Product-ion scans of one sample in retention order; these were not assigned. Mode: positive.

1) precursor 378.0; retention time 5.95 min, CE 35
{"peak_list": [[310.0,100]]}

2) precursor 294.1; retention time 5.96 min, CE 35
{"peak_list": [[130.1,13],[132.1,99],[144.2,8],[162.2,100],[174.2,16],[178.1,4],[188.9,5],[198.0,5],[203.2,27],[204.2,56],[207.0,6],[214.1,4],[219.2,9],[231.0,6],[232.5,4],[233.1,4],[234.2,6],[236.6,5],[248.1,6],[249.0,13],[250.1,9],[252.0,6],[258.1,23],[264.0,5],[267.3,5],[276.1,99],[277.0,5],[284.5,7]]}

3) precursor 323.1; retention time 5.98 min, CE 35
{"peak_list": [[162.1,9],[231.0,100],[267.2,12],[277.1,7],[305.1,10]]}

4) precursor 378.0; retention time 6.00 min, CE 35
{"peak_list": [[310.0,100]]}

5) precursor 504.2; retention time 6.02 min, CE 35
{"peak_list": [[148.2,100],[162.1,52],[182.9,3],[259.1,3],[294.1,10],[308.1,5],[343.3,10],[357.0,22],[358.3,4],[370.4,6],[384.1,12],[389.4,4],[445.0,4],[486.2,37],[487.2,4]]}

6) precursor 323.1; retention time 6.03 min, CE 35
{"peak_list": [[162.1,11],[211.0,5],[230.9,100],[233.9,4],[267.2,45],[277.0,6],[305.1,36],[306.2,4]]}

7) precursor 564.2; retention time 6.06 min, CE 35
{"peak_list": [[163.0,4],[255.0,100],[325.0,4],[416.4,12],[417.0,25]]}

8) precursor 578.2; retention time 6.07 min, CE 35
{"peak_list": [[162.2,36],[198.1,24],[220.2,19],[308.2,19],[331.3,33],[366.2,35],[367.0,21],[383.4,14],[391.9,12],[403.1,9],[413.1,13],[431.0,68],[431.9,27],[439.9,97],[458.1,12],[489.6,16],[499.6,18],[503.4,16],[515.8,8],[518.1,100],[542.0,31],[560.1,34],[561.2,36]]}

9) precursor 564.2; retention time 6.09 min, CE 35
{"peak_list": [[163.0,3],[255.0,100],[416.7,39]]}

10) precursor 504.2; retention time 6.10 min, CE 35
{"peak_list": [[148.0,100],[162.1,6],[486.0,4]]}

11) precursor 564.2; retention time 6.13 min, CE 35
{"peak_list": [[163.0,3],[255.0,100],[416.8,36]]}

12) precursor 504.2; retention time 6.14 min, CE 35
{"peak_list": [[148.1,100]]}

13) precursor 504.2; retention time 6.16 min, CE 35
{"peak_list": [[148.1,100],[406.3,4]]}

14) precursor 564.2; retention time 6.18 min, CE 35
{"peak_list": [[237.1,5],[254.3,3],[255.0,100],[324.9,5],[416.7,34],[433.3,4],[436.3,4],[459.2,3],[515.0,7],[546.2,16],[550.3,3]]}

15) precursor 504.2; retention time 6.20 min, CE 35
{"peak_list": [[148.2,100],[250.0,4],[267.2,3],[305.3,3],[342.0,3],[348.1,4],[369.5,4],[371.8,3],[406.3,13],[416.4,3],[486.1,16],[487.2,5]]}

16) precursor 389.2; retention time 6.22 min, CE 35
{"peak_list": [[177.0,6],[195.1,71],[227.0,4],[279.0,3],[291.5,5],[292.3,3],[298.0,4],[305.8,3],[323.1,3],[327.1,4],[333.3,3],[353.4,8],[354.3,3],[371.1,100],[372.1,6]]}

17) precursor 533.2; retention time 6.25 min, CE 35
{"peak_list": [[177.0,12],[244.2,8],[286.0,16],[304.1,14],[305.2,10],[337.1,18],[344.3,9],[355.3,100],[357.2,32],[361.7,35],[365.2,12],[371.3,22],[403.1,20],[415.0,11],[416.9,9],[430.7,29],[432.0,9],[440.1,23],[445.0,16],[452.2,11],[455.1,17],[467.2,8],[469.1,8],[473.1,95],[480.3,23],[497.8,47],[515.1,81],[516.3,16]]}

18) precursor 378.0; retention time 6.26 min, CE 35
{"peak_list": [[310.0,100]]}

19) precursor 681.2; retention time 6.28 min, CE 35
{"peak_list": [[264.2,3],[289.0,9],[306.9,4],[324.8,44],[339.1,8],[342.7,47],[353.0,5],[405.1,5],[412.9,4],[429.1,10],[448.5,4],[449.3,7],[459.1,4],[470.9,4],[502.3,5],[504.0,9],[504.8,14],[510.4,4],[517.4,5],[518.8,100],[524.2,79],[564.9,12],[595.6,3],[621.1,6],[623.5,18],[624.3,11],[625.3,6],[663.1,18]]}

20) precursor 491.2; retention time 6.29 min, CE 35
{"peak_list": [[148.1,14],[149.1,4],[177.1,100],[296.2,7],[297.1,9],[302.1,6],[334.1,45],[348.9,3],[362.2,9],[372.2,3],[455.2,5],[473.1,12],[474.2,9]]}

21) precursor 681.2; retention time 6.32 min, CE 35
{"peak_list": [[288.8,7],[315.0,12],[325.2,66],[329.4,23],[343.1,29],[383.2,12],[403.3,16],[411.9,10],[414.5,9],[417.3,22],[435.2,10],[456.5,10],[497.2,10],[500.9,17],[504.4,19],[518.1,10],[518.9,100],[524.3,34],[547.3,17],[595.4,29],[622.7,9],[624.1,14],[625.4,12],[626.4,45],[635.1,10],[663.2,16],[664.5,9],[667.6,11]]}

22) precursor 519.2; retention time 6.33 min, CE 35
{"peak_list": [[177.1,23],[267.1,17],[281.1,8],[348.1,100],[362.2,11],[446.2,4],[501.0,10]]}

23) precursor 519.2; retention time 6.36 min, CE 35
{"peak_list": [[177.2,39],[239.9,13],[267.3,100],[348.3,68],[362.2,31],[363.2,16],[413.2,7],[457.3,8],[501.1,14],[519.5,14]]}

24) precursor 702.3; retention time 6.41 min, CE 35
{"peak_list": [[267.5,27],[313.4,41],[379.4,74],[539.3,77],[540.2,100],[541.3,42],[582.4,25],[615.5,75],[692.7,53]]}

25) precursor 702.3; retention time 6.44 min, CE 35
{"peak_list": [[347.3,49],[379.1,26],[437.3,49],[539.1,100],[541.2,43],[575.7,77],[584.2,31],[643.4,35],[658.5,41]]}

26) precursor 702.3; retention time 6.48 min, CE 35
{"peak_list": [[417.4,44],[456.5,26],[541.2,32],[552.6,15],[615.5,54],[646.6,100],[685.4,30]]}

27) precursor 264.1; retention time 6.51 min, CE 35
{"peak_list": [[200.1,7],[228.0,20],[246.0,100]]}

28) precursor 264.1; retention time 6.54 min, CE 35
{"peak_list": [[200.1,8],[228.0,20],[246.0,100]]}

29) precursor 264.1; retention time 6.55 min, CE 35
{"peak_list": [[200.0,8],[228.1,21],[246.1,100]]}

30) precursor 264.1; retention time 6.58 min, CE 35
{"peak_list": [[200.1,7],[228.1,21],[246.0,100]]}

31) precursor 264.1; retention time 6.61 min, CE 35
{"peak_list": [[200.1,7],[228.0,22],[246.0,100]]}

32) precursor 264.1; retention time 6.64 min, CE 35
{"peak_list": [[200.1,6],[228.0,26],[246.0,100]]}

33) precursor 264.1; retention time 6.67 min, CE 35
{"peak_list": [[200.1,6],[228.0,31],[246.0,100]]}

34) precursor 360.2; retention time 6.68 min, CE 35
{"peak_list": [[246.1,3],[247.4,7],[254.6,33],[263.6,100],[324.3,4],[325.0,10],[341.6,7],[342.6,10],[350.6,62],[351.2,8]]}

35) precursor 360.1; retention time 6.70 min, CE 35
{"peak_list": [[229.1,5],[245.2,4],[246.1,5],[247.3,12],[254.6,46],[263.6,100],[264.2,11],[289.0,4],[324.8,18],[341.5,7],[342.2,10],[342.9,12],[350.6,82]]}

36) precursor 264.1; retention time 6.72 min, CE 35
{"peak_list": [[198.1,4],[200.0,10],[210.1,3],[216.1,4],[218.1,6],[228.0,34],[246.0,100],[254.7,6]]}

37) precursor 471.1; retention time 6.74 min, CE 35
{"peak_list": [[229.1,6],[247.0,100]]}

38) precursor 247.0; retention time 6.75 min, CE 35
{"peak_list": [[167.1,3],[229.0,100]]}

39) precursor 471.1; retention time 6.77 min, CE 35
{"peak_list": [[229.1,4],[247.1,100],[453.0,4]]}

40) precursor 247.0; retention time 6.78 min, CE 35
{"peak_list": [[229.0,100]]}

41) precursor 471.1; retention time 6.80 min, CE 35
{"peak_list": [[229.1,3],[245.2,19],[247.1,100],[453.1,7]]}

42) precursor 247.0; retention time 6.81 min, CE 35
{"peak_list": [[229.0,100]]}

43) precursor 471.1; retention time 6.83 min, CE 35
{"peak_list": [[245.1,100],[247.1,58],[358.2,7],[435.1,3],[453.0,6]]}

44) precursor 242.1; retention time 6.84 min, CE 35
{"peak_list": [[189.0,14],[206.8,34],[224.0,100],[224.9,43]]}

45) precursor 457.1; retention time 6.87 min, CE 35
{"peak_list": [[175.0,5],[233.2,5],[250.2,3],[255.1,3],[283.6,4],[295.2,13],[308.7,6],[321.2,12],[325.3,13],[328.3,5],[337.3,7],[343.4,4],[345.0,5],[351.6,11],[353.2,8],[355.6,9],[369.1,3],[375.2,4],[385.4,4],[405.3,3],[413.2,7],[421.1,88],[439.1,100],[440.4,4]]}

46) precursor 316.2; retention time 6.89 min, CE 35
{"peak_list": [[137.2,49],[154.2,11],[203.1,17],[213.2,4],[226.2,4],[227.1,4],[235.5,5],[241.0,3],[266.1,3],[270.2,3],[280.0,8],[284.2,4],[288.3,3],[298.2,37],[298.9,100],[301.1,6],[307.1,7],[307.8,5]]}

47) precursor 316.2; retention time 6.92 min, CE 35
{"peak_list": [[137.1,52],[154.2,18],[171.9,6],[184.2,6],[187.7,6],[203.2,36],[219.3,5],[220.1,8],[223.2,7],[226.1,4],[227.1,12],[235.5,4],[245.2,6],[254.2,4],[256.0,8],[257.6,7],[270.2,7],[280.1,26],[281.0,5],[285.9,7],[287.1,5],[288.2,11],[298.1,96],[299.0,100],[301.0,23],[302.3,6],[307.0,18],[307.7,7]]}

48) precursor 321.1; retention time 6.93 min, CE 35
{"peak_list": [[159.2,100],[175.0,4],[185.1,20],[230.8,4],[285.1,4],[291.1,4],[303.2,10]]}

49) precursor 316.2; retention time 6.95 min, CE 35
{"peak_list": [[137.1,61],[154.0,6],[169.2,4],[203.2,18],[213.2,5],[219.2,12],[227.3,7],[235.0,3],[250.6,5],[256.4,7],[266.0,5],[270.1,3],[280.2,14],[288.2,5],[297.0,4],[298.3,91],[299.1,100],[306.9,9],[307.7,6]]}

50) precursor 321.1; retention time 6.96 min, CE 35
{"peak_list": [[145.2,3],[159.2,100],[175.2,5],[185.1,47],[237.0,7],[244.8,8],[246.0,6],[257.1,3],[303.1,16],[311.9,6]]}

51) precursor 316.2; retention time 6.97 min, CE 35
{"peak_list": [[101.1,4],[137.0,66],[144.1,3],[153.3,5],[154.1,14],[168.0,5],[184.0,4],[196.1,3],[200.0,6],[203.2,11],[211.3,4],[219.1,8],[227.2,4],[234.8,8],[256.4,3],[270.1,5],[272.2,5],[273.3,4],[280.1,16],[288.1,4],[298.2,86],[299.1,100],[301.1,4],[306.9,14]]}

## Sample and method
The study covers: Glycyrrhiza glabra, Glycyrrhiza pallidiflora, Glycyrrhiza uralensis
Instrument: LTQ-FT (Thermo Fisher Scientific)
Run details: tissue: leaf; organism: Glycyrrhiza pallidiflora; isolate: KDRI2022_SE34_GP0001
Project: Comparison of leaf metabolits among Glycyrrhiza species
